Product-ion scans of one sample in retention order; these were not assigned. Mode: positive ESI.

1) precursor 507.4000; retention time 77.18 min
433.2971: I = 43 / 447.3461: I = 152 / 448.2764: I = 119 / 449.2379: I = 117 / 450.0461: I = 76
461.3471: I = 153 / 462.3575: I = 1000 / 471.3448: I = 129 / 489.3714: I = 998 / 490.3828: I = 108

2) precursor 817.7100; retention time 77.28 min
183.9979: I = 1000 / 184.9400: I = 183 / 186.0889: I = 57 / 687.5082: I = 41 / 757.5665: I = 69
759.7944: I = 54 / 781.7814: I = 37 / 798.8048: I = 79 / 799.7241: I = 430 / 800.6064: I = 94

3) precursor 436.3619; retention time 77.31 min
100.0879: I = 956 / 322.9037: I = 45 / 325.0016: I = 46 / 337.2308: I = 58 / 376.2213: I = 65
391.2847: I = 1000 / 392.2584: I = 45 / 400.3724: I = 36 / 418.3994: I = 285 / 419.3965: I = 116

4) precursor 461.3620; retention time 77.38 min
100.1123: I = 125 / 101.1155: I = 40 / 116.9088: I = 23 / 149.0232: I = 1000 / 209.1142: I = 24
312.8975: I = 23 / 387.1687: I = 53 / 389.2464: I = 35 / 442.3038: I = 21 / 451.1898: I = 24

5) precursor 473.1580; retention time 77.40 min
100.1120: I = 37 / 103.0755: I = 74 / 116.9681: I = 173 / 167.1547: I = 17 / 195.0359: I = 1000
209.0791: I = 19 / 237.0831: I = 376 / 267.1222: I = 21 / 361.1555: I = 62 / 417.2189: I = 115

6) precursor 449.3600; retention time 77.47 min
85.0973: I = 297 / 99.0913: I = 229 / 141.0379: I = 803 / 142.0782: I = 686 / 289.2083: I = 368
290.1364: I = 1000 / 291.0842: I = 958 / 308.1589: I = 288 / 309.1484: I = 355 / 431.4632: I = 649

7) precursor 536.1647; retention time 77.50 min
149.0448: I = 588 / 167.0554: I = 121 / 221.0843: I = 136 / 281.0512: I = 818 / 299.0618: I = 1000
341.0180: I = 119 / 344.9763: I = 279 / 359.0285: I = 150 / 415.0366: I = 404 / 417.8565: I = 102

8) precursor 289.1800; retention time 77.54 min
106.0700: I = 462 / 215.2330: I = 63 / 229.0984: I = 481 / 229.9667: I = 100 / 231.1885: I = 119
243.2421: I = 147 / 245.2729: I = 99 / 247.1424: I = 210 / 271.2019: I = 1000 / 272.2386: I = 140

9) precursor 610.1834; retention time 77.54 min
149.0448: I = 437 / 221.0841: I = 532 / 239.0946: I = 237 / 266.9986: I = 162 / 281.0513: I = 308
285.0096: I = 1000 / 299.0617: I = 432 / 344.9763: I = 153 / 355.0696: I = 887 / 400.9843: I = 247

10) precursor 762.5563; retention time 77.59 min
100.1122: I = 1000 / 124.9999: I = 20 / 184.0733: I = 763 / 185.0770: I = 26 / 495.2665: I = 81
551.3278: I = 149 / 607.3907: I = 114 / 663.4525: I = 28

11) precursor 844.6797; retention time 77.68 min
184.0002: I = 1000 / 573.6000: I = 62 / 659.5895: I = 45 / 703.7854: I = 28 / 784.7029: I = 42
786.4067: I = 26 / 798.8226: I = 30 / 809.8967: I = 29 / 826.7625: I = 285 / 827.7924: I = 68

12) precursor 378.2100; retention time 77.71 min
97.0944: I = 124 / 99.1279: I = 178 / 111.1263: I = 117 / 315.2897: I = 123 / 318.3696: I = 205
320.2866: I = 153 / 343.2252: I = 134 / 359.3711: I = 147 / 360.3095: I = 1000 / 361.2097: I = 495

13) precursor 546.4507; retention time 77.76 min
147.1026: I = 11 / 447.3768: I = 1000 / 448.0930: I = 17 / 483.4656: I = 19 / 488.4199: I = 11
511.2030: I = 27 / 512.4055: I = 13 / 528.3093: I = 121 / 529.4351: I = 140 / 537.5625: I = 12

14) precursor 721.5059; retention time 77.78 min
184.0803: I = 327 / 465.4611: I = 93 / 578.7435: I = 106 / 622.5354: I = 194 / 645.5602: I = 96
661.5592: I = 814 / 663.5897: I = 211 / 664.5605: I = 148 / 703.6570: I = 1000 / 704.6754: I = 215

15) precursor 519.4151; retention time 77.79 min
389.2566: I = 129 / 443.3458: I = 112 / 459.4032: I = 189 / 461.1422: I = 286 / 474.3983: I = 120
483.5166: I = 125 / 500.5106: I = 150 / 501.4700: I = 1000 / 502.3952: I = 249 / 503.0999: I = 149

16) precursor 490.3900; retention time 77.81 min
123.0652: I = 113 / 391.2450: I = 1000 / 402.1955: I = 96 / 414.2563: I = 108 / 427.3080: I = 101
430.3630: I = 224 / 432.2409: I = 172 / 445.2971: I = 430 / 472.2789: I = 932 / 473.3059: I = 481

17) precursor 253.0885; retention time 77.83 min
151.1203: I = 33 / 168.9388: I = 82 / 193.0335: I = 133 / 194.9419: I = 254 / 197.1338: I = 35
207.1806: I = 73 / 210.9599: I = 1000 / 217.1747: I = 90 / 235.0901: I = 586 / 236.1631: I = 43

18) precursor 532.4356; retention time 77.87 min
415.2777: I = 65 / 433.3078: I = 546 / 469.2435: I = 57 / 472.1615: I = 139 / 474.3090: I = 175
476.3569: I = 60 / 496.6802: I = 69 / 497.3389: I = 63 / 514.4509: I = 610 / 515.3819: I = 1000

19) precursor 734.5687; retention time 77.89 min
183.9959: I = 1000 / 478.3901: I = 13 / 496.3285: I = 20 / 617.5674: I = 13 / 658.4662: I = 10
674.4868: I = 23 / 676.4393: I = 14 / 699.0582: I = 10 / 716.5781: I = 110 / 717.6078: I = 48

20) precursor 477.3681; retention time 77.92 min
403.2425: I = 115 / 417.4492: I = 117 / 419.3608: I = 133 / 420.2307: I = 95 / 421.3383: I = 102
431.4602: I = 88 / 435.5242: I = 77 / 441.5367: I = 70 / 459.4232: I = 1000 / 460.3428: I = 200

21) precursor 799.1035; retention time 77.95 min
184.0435: I = 139 / 429.0912: I = 90 / 725.5295: I = 132 / 739.5709: I = 716 / 740.6207: I = 517
741.7443: I = 88 / 762.8868: I = 89 / 780.7401: I = 610 / 781.6566: I = 1000 / 782.7009: I = 147

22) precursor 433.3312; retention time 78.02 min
127.0235: I = 578 / 141.0451: I = 604 / 148.9633: I = 167 / 275.0317: I = 978 / 289.0478: I = 1000
293.0797: I = 229 / 307.1543: I = 226 / 320.8965: I = 442 / 322.8657: I = 338 / 415.2714: I = 210

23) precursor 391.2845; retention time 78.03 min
113.0943: I = 285 / 148.9637: I = 915 / 166.9825: I = 210 / 233.0923: I = 16 / 251.1169: I = 20
260.3064: I = 50 / 261.0985: I = 207 / 279.0977: I = 1000 / 289.1481: I = 17 / 373.2442: I = 134

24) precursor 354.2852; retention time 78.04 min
103.0576: I = 1000 / 119.0616: I = 11 / 175.0572: I = 668 / 335.1849: I = 11 / 336.3791: I = 79
337.2232: I = 308

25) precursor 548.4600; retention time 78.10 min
418.2861: I = 147 / 448.4572: I = 181 / 449.3687: I = 596 / 475.5511: I = 127 / 488.4096: I = 236
490.4513: I = 162 / 512.4977: I = 205 / 513.4163: I = 123 / 530.4872: I = 1000 / 531.3942: I = 573

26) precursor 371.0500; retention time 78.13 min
129.0032: I = 248 / 147.0016: I = 255 / 194.9261: I = 217 / 241.0908: I = 277 / 259.1031: I = 935
294.9859: I = 113 / 311.1180: I = 102 / 328.9684: I = 1000 / 353.1890: I = 417 / 355.0722: I = 482

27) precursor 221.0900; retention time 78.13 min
90.9525: I = 7 / 102.9525: I = 14 / 104.9682: I = 35 / 116.9682: I = 23 / 118.9839: I = 323
132.9995: I = 25 / 136.9944: I = 9 / 161.0307: I = 290 / 179.0414: I = 86 / 221.0881: I = 1000

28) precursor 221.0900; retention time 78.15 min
123.1455: I = 102 / 124.9750: I = 108 / 137.1458: I = 91 / 161.0432: I = 387 / 163.1526: I = 165
165.0739: I = 186 / 179.2108: I = 295 / 193.1756: I = 100 / 203.1970: I = 1000 / 204.0815: I = 184

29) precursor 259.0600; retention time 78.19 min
135.0729: I = 103 / 143.0170: I = 114 / 156.9708: I = 128 / 175.1395: I = 421 / 185.1325: I = 114
199.0974: I = 418 / 203.1437: I = 129 / 217.1914: I = 392 / 241.1668: I = 1000 / 242.2190: I = 542

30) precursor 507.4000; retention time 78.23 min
447.2903: I = 181 / 448.4201: I = 97 / 449.3110: I = 126 / 450.0626: I = 100 / 461.4328: I = 143
462.3568: I = 1000 / 471.5186: I = 72 / 489.4250: I = 844 / 490.3861: I = 134 / 507.4075: I = 365

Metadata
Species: Mus musculus
Mass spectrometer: LTQ Orbitrap Velos
Time: 1 days
Material: lung
Method: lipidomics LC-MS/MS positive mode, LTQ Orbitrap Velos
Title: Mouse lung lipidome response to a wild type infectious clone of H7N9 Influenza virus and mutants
